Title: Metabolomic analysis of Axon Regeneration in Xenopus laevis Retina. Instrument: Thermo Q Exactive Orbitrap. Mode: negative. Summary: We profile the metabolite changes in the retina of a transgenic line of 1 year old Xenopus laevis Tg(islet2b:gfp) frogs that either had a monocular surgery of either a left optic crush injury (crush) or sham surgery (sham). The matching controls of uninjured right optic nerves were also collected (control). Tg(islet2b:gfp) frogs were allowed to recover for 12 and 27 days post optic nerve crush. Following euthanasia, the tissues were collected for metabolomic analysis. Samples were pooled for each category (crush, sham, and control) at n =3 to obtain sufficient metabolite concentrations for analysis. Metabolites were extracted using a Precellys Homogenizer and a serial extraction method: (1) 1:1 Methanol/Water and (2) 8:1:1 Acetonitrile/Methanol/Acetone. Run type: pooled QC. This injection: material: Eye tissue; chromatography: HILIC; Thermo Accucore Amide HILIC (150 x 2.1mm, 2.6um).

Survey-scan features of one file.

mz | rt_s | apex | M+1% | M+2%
144.9909 | 579 | 1.1e3 | - | -
240.9287 | 579 | 1.1e3 | - | -
230.8997 | 579 | 1.1e3 | - | -
228.9634 | 579 | 9.2e2 | - | -
68.9944 | 579 | 8.2e2 | - | -
205.8393 | 579 | 7.3e2 | - | -
87.7172 | 579 | 7.3e2 | - | -
91.8759 | 579 | 5.6e2 | - | -
105.0182 | 582 | 1.6e4 | - | -
212.9789 | 584 | 1.9e3 | - | -
96.9589 | 584 | 1.6e3 | - | -
94.9239 | 584 | 1.5e3 | - | -
87.7166 | 584 | 7.1e2 | - | -
130.9563 | 585 | 1.8e3 | - | -
164.9468 | 585 | 1.3e3 | - | -
789.4243 | 585 | 9.5e2 | - | -
132.9533 | 585 | 5.7e2 | - | -
400.9098 | 585 | 5.5e2 | - | -
208.0643 | 587 | 2.2e4 | - | -
180.9724 | 587 | 2.1e4 | - | -
82.9706 | 587 | 1.7e4 | - | -
102.9556 | 587 | 1.3e4 | - | -
128.9585 | 587 | 9.2e3 | - | -
119.0339 | 587 | 7.7e3 | - | -
82.9529 | 587 | 6.8e3 | - | -
218.0932 | 587 | 4.7e3 | - | -
421.2271 | 587 | 4.4e3 | - | -
94.9893 | 587 | 3.4e3 | - | -
92.9268 | 587 | 2.7e3 | - | -
84.9499 | 587 | 2.7e3 | - | -
332.9223 | 587 | 1.5e3 | - | -
75.0075 | 587 | 1.3e3 | - | -
789.4076 | 587 | 8.6e2 | - | -
87.7138 | 587 | 7.5e2 | - | -
90.9790 | 587 | 7.3e2 | - | -
91.0255 | 587 | 7.1e2 | - | -
173.9949 | 587 | 4.9e2 | - | -
222.0802 | 587 | 3.8e2 | - | -
316.9481 | 589 | 5.0e3 | - | -
89.0232 | 589 | 2.4e3 | - | -
384.9358 | 589 | 1.8e3 | - | -
202.9870 | 589 | 1.5e3 | - | -
325.1846 | 589 | 8.9e2 | - | -
252.9474 | 589 | 6.3e2 | - | -
452.9233 | 589 | 6.3e2 | - | -
398.9514 | 589 | 6.2e2 | - | -
142.9952 | 589 | 5.3e2 | - | -
208.9395 | 589 | 4.1e2 | - | -
190.9279 | 592 | 2.1e4 | - | -
132.8669 | 592 | 1.6e4 | - | -
188.9712 | 592 | 1.2e4 | - | -
134.8639 | 592 | 1.0e4 | - | -
242.9435 | 592 | 9.7e3 | - | -
180.8990 | 592 | 7.3e3 | - | -
164.9265 | 592 | 5.7e3 | - | -
194.9148 | 592 | 2.8e3 | - | -
192.9283 | 592 | 2.5e3 | - | -
232.9146 | 592 | 2.3e3 | - | -
203.9468 | 592 | 2.2e3 | - | -
166.9236 | 592 | 2.2e3 | - | -
218.9632 | 592 | 1.6e3 | - | -
171.8704 | 592 | 1.5e3 | - | -
334.9025 | 592 | 1.5e3 | - | -
187.8604 | 592 | 1.4e3 | - | -
178.9424 | 592 | 1.2e3 | - | -
114.9887 | 592 | 1.2e3 | - | -
262.9030 | 592 | 1.1e3 | - | -
154.8977 | 592 | 1.1e3 | - | -
228.9027 | 592 | 9.1e2 | - | -
146.9603 | 592 | 8.6e2 | - | -
150.9460 | 592 | 8.0e2 | - | -
138.8592 | 592 | 7.4e2 | - | -
320.8867 | 592 | 7.3e2 | - | -
145.9408 | 592 | 6.8e2 | - | -
194.9238 | 592 | 6.1e2 | - | -
219.0966 | 592 | 5.2e2 | - | -
312.9732 | 592 | 4.6e2 | - | -
324.8736 | 592 | 4.2e2 | - | -
314.9182 | 592 | 4.1e2 | - | -
87.7135 | 596 | 7.1e2 | - | -
250.8854 | 598 | 4.1e2 | - | -
105.0182 | 599 | 1.6e4 | - | -
82.9707 | 599 | 8.0e3 | - | -
188.9712 | 599 | 7.3e3 | - | -
134.8645 | 599 | 5.9e3 | - | -
128.9586 | 599 | 4.2e3 | - | -
256.9594 | 599 | 3.0e3 | - | -
134.8651 | 599 | 2.8e3 | - | -
87.7153 | 599 | 5.1e2 | - | -
87.7181 | 601 | 7.2e2 | - | -
87.7174 | 603 | 6.0e2 | - | -
80.9736 | 607 | 1.9e4 | - | -
158.9903 | 607 | 1.4e3 | - | -
789.4357 | 607 | 7.7e2 | - | -
174.9554 | 609 | 2.2e4 | - | -
242.9435 | 609 | 6.4e3 | - | -
134.8639 | 609 | 4.1e3 | - | -
140.9850 | 609 | 1.5e3 | - | -
789.4501 | 612 | 7.6e2 | - | -
87.7168 | 613 | 5.3e2 | - | -
208.0644 | 615 | 2.0e4 | - | -
188.9712 | 615 | 1.9e4 | - | -
132.8669 | 615 | 1.7e4 | - | -
128.9585 | 615 | 1.2e4 | - | -
242.9435 | 615 | 1.2e4 | - | -
127.0002 | 615 | 1.1e4 | - | -
180.8990 | 615 | 1.1e4 | - | -
248.9606 | 615 | 9.9e3 | - | -
119.0339 | 615 | 8.4e3 | - | -
421.2270 | 615 | 7.2e3 | - | -
210.0614 | 615 | 6.4e3 | - | -
136.8621 | 615 | 6.2e3 | - | -
218.0933 | 615 | 4.8e3 | - | -
235.0836 | 615 | 3.7e3 | - | -
113.9879 | 615 | 3.5e3 | - | -
194.9883 | 615 | 3.1e3 | - | -
262.9763 | 615 | 2.9e3 | - | -
105.9593 | 615 | 2.2e3 | - | -
264.9347 | 615 | 2.0e3 | - | -
87.7195 | 618 | 6.6e2 | - | -
789.4793 | 620 | 5.8e2 | - | -
172.0874 | 623 | 1.7e4 | - | -
174.9555 | 623 | 1.5e4 | - | -
92.0058 | 623 | 1.2e4 | - | -
180.9725 | 623 | 1.1e4 | - | -
208.0644 | 623 | 1.0e4 | - | -
119.0339 | 623 | 6.8e3 | - | -
188.9713 | 623 | 6.2e3 | - | -
132.8669 | 623 | 6.0e3 | - | -
248.9606 | 623 | 4.6e3 | - | -
127.0003 | 623 | 3.9e3 | - | -
242.9436 | 623 | 3.9e3 | - | -
134.8639 | 623 | 3.4e3 | - | -
789.4503 | 627 | 6.1e2 | - | -
87.7210 | 629 | 5.6e2 | - | -
87.7196 | 630 | 6.8e2 | - | -
82.9707 | 637 | 1.1e4 | - | -
119.0339 | 637 | 6.2e3 | - | -
421.2272 | 637 | 3.8e3 | - | -
218.0933 | 637 | 3.2e3 | - | -
210.0615 | 637 | 2.7e3 | - | -
172.0874 | 640 | 1.5e4 | - | -
132.8669 | 640 | 9.4e3 | - | -
208.0644 | 640 | 8.7e3 | - | -
180.9725 | 640 | 8.2e3 | - | -
134.8639 | 640 | 6.3e3 | - | -
127.0003 | 640 | 4.9e3 | - | -
128.9586 | 640 | 4.7e3 | - | -
134.8651 | 640 | 3.8e3 | - | -
235.0837 | 640 | 1.7e3 | - | -
194.9883 | 640 | 1.5e3 | - | -
80.9736 | 648 | 1.3e4 | - | -
190.9278 | 648 | 3.4e3 | - | -
128.9584 | 648 | 1.9e3 | - | -
635.7144 | 648 | 4.1e2 | - | -
172.0874 | 651 | 2.3e4 | - | -
174.9555 | 651 | 2.2e4 | - | -
208.0644 | 651 | 1.2e4 | - | -
180.9725 | 651 | 1.2e4 | - | -
132.8669 | 651 | 1.0e4 | - | -
188.9712 | 651 | 8.3e3 | - | -
119.0339 | 651 | 8.2e3 | - | -
242.9436 | 651 | 5.9e3 | - | -
127.0003 | 651 | 5.8e3 | - | -
421.2272 | 651 | 5.8e3 | - | -
218.0933 | 651 | 3.9e3 | - | -
248.9606 | 651 | 3.4e3 | - | -
105.9592 | 651 | 3.3e3 | - | -
75.0075 | 651 | 1.5e3 | - | -
332.9225 | 651 | 5.2e2 | - | -
789.4773 | 652 | 9.3e2 | - | -
87.7196 | 654 | 8.7e2 | - | -
208.0644 | 659 | 2.1e4 | - | -
127.0003 | 659 | 1.5e4 | - | -
119.0339 | 659 | 1.3e4 | - | -
248.9606 | 659 | 1.0e4 | - | -
128.9586 | 659 | 1.0e4 | - | -
242.9436 | 659 | 9.1e3 | - | -
210.0615 | 659 | 7.2e3 | - | -
421.2271 | 659 | 6.6e3 | - | -
235.0836 | 659 | 5.6e3 | - | -
194.9882 | 659 | 4.5e3 | - | -
170.9436 | 659 | 4.5e3 | - | -
262.9764 | 659 | 4.4e3 | - | -
113.9879 | 659 | 3.2e3 | - | -
316.9482 | 659 | 3.0e3 | - | -
136.8612 | 659 | 2.9e3 | - | -
212.9789 | 659 | 1.9e3 | - | -
105.0177 | 659 | 1.8e3 | - | -
286.0812 | 659 | 1.8e3 | - | -
789.4603 | 659 | 8.9e2 | - | -
249.9420 | 659 | 7.4e2 | - | -
134.8638 | 660 | 5.4e3 | - | -
158.9903 | 660 | 2.8e3 | - | -
87.7208 | 660 | 7.7e2 | - | -
87.7175 | 660 | 5.4e2 | - | -
87.7174 | 665 | 8.5e2 | - | -
144.9909 | 666 | 6.4e2 | - | -
68.9944 | 666 | 4.5e2 | - | -
188.9713 | 668 | 1.0e4 | - | -
173.0908 | 668 | 3.3e3 | - | -
194.9883 | 668 | 2.9e3 | - | -
258.9160 | 668 | 2.3e3 | - | -
182.8962 | 668 | 1.5e3 | - | -
264.9349 | 668 | 1.4e3 | - | -
127.0003 | 669 | 8.3e3 | - | -
119.0339 | 669 | 6.8e3 | - | -
87.7210 | 669 | 7.2e2 | - | -
635.7082 | 669 | 5.0e2 | - | -
87.7178 | 674 | 7.4e2 | - | -
134.8639 | 675 | 1.1e4 | - | -
119.0339 | 675 | 9.4e3 | - | -
127.0002 | 675 | 7.6e3 | - | -
82.9529 | 675 | 7.3e3 | - | -
421.2273 | 675 | 7.2e3 | - | -
789.4932 | 679 | 8.9e2 | - | -
208.9343 | 680 | 7.2e3 | - | -
158.9778 | 680 | 3.6e3 | - | -
187.8605 | 680 | 2.5e3 | - | -
126.8800 | 680 | 2.5e3 | - | -
190.9280 | 682 | 1.6e4 | - | -
180.9725 | 682 | 1.6e4 | - | -
119.0339 | 682 | 1.1e4 | - | -
158.8460 | 682 | 1.1e4 | - | -
421.2272 | 682 | 9.8e3 | - | -
128.9586 | 682 | 7.9e3 | - | -
248.9607 | 682 | 6.7e3 | - | -
82.9529 | 682 | 6.0e3 | - | -
173.0907 | 682 | 5.0e3 | - | -
265.1483 | 682 | 2.4e3 | - | -
189.8576 | 682 | 1.7e3 | - | -
148.9497 | 682 | 5.6e2 | - | -
441.3985 | 683 | 4.4e2 | - | -
107.9927 | 686 | 3.3e3 | - | -
91.0007 | 686 | 2.5e3 | - | -
84.9499 | 688 | 5.9e3 | - | -
421.2271 | 688 | 4.6e3 | - | -
75.0075 | 688 | 1.5e3 | - | -
91.0256 | 688 | 9.0e2 | - | -
594.3230 | 688 | 5.6e2 | - | -
90.9983 | 688 | 5.5e2 | - | -
70.5990 | 688 | 2.5e2 | - | -
127.0002 | 690 | 6.5e3 | - | -
135.9700 | 690 | 1.7e3 | - | -
157.8708 | 690 | 8.7e2 | - | -
110.9989 | 690 | 6.6e2 | - | -
102.9557 | 691 | 1.5e4 | - | -
94.9893 | 691 | 7.6e3 | - | -
96.9589 | 691 | 1.9e3 | - | -
311.1691 | 691 | 9.3e2 | - | -
789.5005 | 691 | 8.9e2 | - | -
993.4298 | 691 | 7.1e2 | - | -
87.7198 | 691 | 7.0e2 | - | -
173.0052 | 691 | 4.7e2 | - | -
994.3544 | 691 | 4.3e2 | - | -
188.9713 | 693 | 1.9e4 | - | -
136.8621 | 693 | 1.4e4 | - | -
164.9265 | 693 | 1.2e4 | - | -
210.9314 | 693 | 1.2e4 | - | -
159.8444 | 693 | 1.2e4 | - | -
119.0339 | 693 | 1.2e4 | - | -
105.9593 | 693 | 1.2e4 | - | -
248.9606 | 693 | 1.1e4 | - | -
170.8325 | 693 | 1.0e4 | - | -
170.9436 | 693 | 9.3e3 | - | -
242.9436 | 693 | 9.0e3 | - | -
168.8356 | 693 | 8.8e3 | - | -
194.9882 | 693 | 6.2e3 | - | -
256.9594 | 693 | 6.2e3 | - | -
130.9564 | 693 | 5.8e3 | - | -
140.9852 | 693 | 5.7e3 | - | -
316.9481 | 693 | 5.5e3 | - | -
119.9459 | 693 | 5.3e3 | - | -
286.9123 | 693 | 4.4e3 | - | -
172.8295 | 693 | 4.4e3 | - | -
232.9146 | 693 | 4.1e3 | - | -
238.9316 | 693 | 4.0e3 | - | -
262.9764 | 693 | 4.0e3 | - | -
166.9236 | 693 | 3.9e3 | - | -
179.9021 | 693 | 3.6e3 | - | -
178.9424 | 693 | 3.6e3 | - | -
209.9338 | 693 | 3.4e3 | - | -
160.9147 | 693 | 3.4e3 | - | -
218.9632 | 693 | 3.3e3 | - | -
169.8733 | 693 | 3.2e3 | - | -
154.8977 | 693 | 3.1e3 | - | -
256.9195 | 693 | 3.1e3 | - | -
172.9406 | 693 | 3.0e3 | - | -
171.8703 | 693 | 3.0e3 | - | -
330.9640 | 693 | 3.0e3 | - | -
264.9347 | 693 | 2.8e3 | - | -
146.9651 | 693 | 2.7e3 | - | -
135.0748 | 693 | 2.6e3 | - | -
257.9192 | 693 | 2.5e3 | - | -
172.9935 | 693 | 2.3e3 | - | -
172.8313 | 693 | 2.3e3 | - | -
152.8828 | 693 | 2.3e3 | - | -
156.8947 | 693 | 2.2e3 | - | -
118.9297 | 693 | 2.2e3 | - | -
162.9117 | 693 | 2.1e3 | - | -
142.9809 | 693 | 2.0e3 | - | -
235.9536 | 693 | 1.9e3 | - | -
384.9359 | 693 | 1.8e3 | - | -
116.9714 | 693 | 1.7e3 | - | -
154.0614 | 693 | 1.7e3 | - | -
247.8903 | 693 | 1.7e3 | - | -
164.9468 | 693 | 1.6e3 | - | -
114.0163 | 693 | 1.6e3 | - | -
332.9224 | 693 | 1.6e3 | - | -
324.9470 | 693 | 1.6e3 | - | -
121.9430 | 693 | 1.5e3 | - | -
310.9314 | 693 | 1.5e3 | - | -
288.9093 | 693 | 1.4e3 | - | -
222.8857 | 693 | 1.4e3 | - | -
306.9195 | 693 | 1.4e3 | - | -
226.9659 | 693 | 1.4e3 | - | -
252.9475 | 693 | 1.3e3 | - | -
318.9300 | 693 | 1.3e3 | - | -
145.9408 | 693 | 1.2e3 | - | -
186.9177 | 693 | 1.2e3 | - | -
254.9057 | 693 | 1.2e3 | - | -
218.8739 | 693 | 1.2e3 | - | -
240.9288 | 693 | 1.1e3 | - | -
300.9025 | 693 | 1.1e3 | - | -
154.9179 | 693 | 1.1e3 | - | -
279.0560 | 693 | 1.0e3 | - | -
193.9179 | 693 | 1.0e3 | - | -
220.9600 | 693 | 9.9e2 | - | -
217.9627 | 693 | 9.8e2 | - | -
117.0183 | 693 | 9.6e2 | - | -
141.0160 | 693 | 8.6e2 | - | -
314.9183 | 693 | 8.5e2 | - | -
119.9750 | 693 | 8.2e2 | - | -
271.9350 | 693 | 8.1e2 | - | -
185.8862 | 693 | 7.8e2 | - | -
192.0509 | 693 | 7.8e2 | - | -
249.9420 | 693 | 7.3e2 | - | -
316.8748 | 693 | 7.0e2 | - | -
96.9209 | 693 | 6.9e2 | - | -
178.0715 | 693 | 6.3e2 | - | -
382.1640 | 693 | 6.2e2 | - | -
191.9458 | 693 | 5.8e2 | - | -
238.0931 | 693 | 5.4e2 | - | -
173.8675 | 693 | 4.7e2 | - | -
87.7248 | 694 | 7.1e2 | - | -
87.7257 | 694 | 6.1e2 | - | -
92.0058 | 696 | 1.9e4 | - | -
92.9268 | 696 | 8.0e3 | - | -
107.9927 | 696 | 5.4e3 | - | -
89.0232 | 696 | 4.3e3 | - | -
94.9239 | 696 | 4.2e3 | - | -
96.9864 | 696 | 2.9e3 | - | -
135.0289 | 696 | 1.1e3 | - | -
334.9026 | 696 | 1.0e3 | - | -
324.8737 | 696 | 9.9e2 | - | -
120.9268 | 696 | 9.7e2 | - | -
87.0075 | 696 | 7.3e2 | - | -
180.9725 | 698 | 2.0e4 | 3 | -
190.9280 | 698 | 1.7e4 | - | -
180.8991 | 698 | 7.8e3 | - | -
189.8576 | 698 | 7.1e3 | - | -
196.9465 | 698 | 3.4e3 | - | -
192.9282 | 698 | 1.4e3 | - | -
126.9040 | 698 | 1.2e3 | - | -
234.9117 | 698 | 1.2e3 | - | -
181.8993 | 698 | 1.1e3 | - | -
326.9039 | 698 | 1.0e3 | - | -
142.9742 | 698 | 9.8e2 | - | -
87.7229 | 698 | 9.6e2 | - | -
340.9196 | 698 | 9.6e2 | - | -
183.8890 | 698 | 9.2e2 | - | -
178.9037 | 698 | 8.3e2 | - | -
170.8718 | 698 | 8.3e2 | - | -
87.7232 | 698 | 7.8e2 | - | -
178.9484 | 698 | 7.7e2 | - | -
348.9181 | 698 | 7.3e2 | - | -
332.9457 | 698 | 6.7e2 | - | -
128.0037 | 698 | 6.1e2 | - | -
160.8958 | 698 | 5.7e2 | - | -
209.0040 | 698 | 4.3e2 | - | -
230.8999 | 701 | 1.0e3 | - | -
184.9593 | 701 | 8.5e2 | - | -
172.8672 | 703 | 1.0e4 | - | -
184.8860 | 703 | 6.1e3 | - | -
258.9161 | 703 | 4.8e3 | - | -
165.8358 | 703 | 3.7e3 | - | -
126.8800 | 703 | 3.4e3 | - | -
246.9304 | 703 | 1.8e3 | - | -
222.0802 | 703 | 1.5e3 | - | -
129.0547 | 703 | 9.4e2 | - | -
138.9059 | 703 | 6.9e2 | - | -
210.8420 | 703 | 6.5e2 | - | -
330.8908 | 703 | 5.8e2 | - | -
118.0036 | 703 | 5.7e2 | - | -
224.8033 | 703 | 5.6e2 | - | -
160.8424 | 704 | 1.9e4 | - | -
256.9196 | 704 | 2.9e3 | - | -
150.8858 | 704 | 1.7e3 | - | -
182.0220 | 704 | 1.7e3 | - | -
228.9028 | 704 | 1.4e3 | - | -
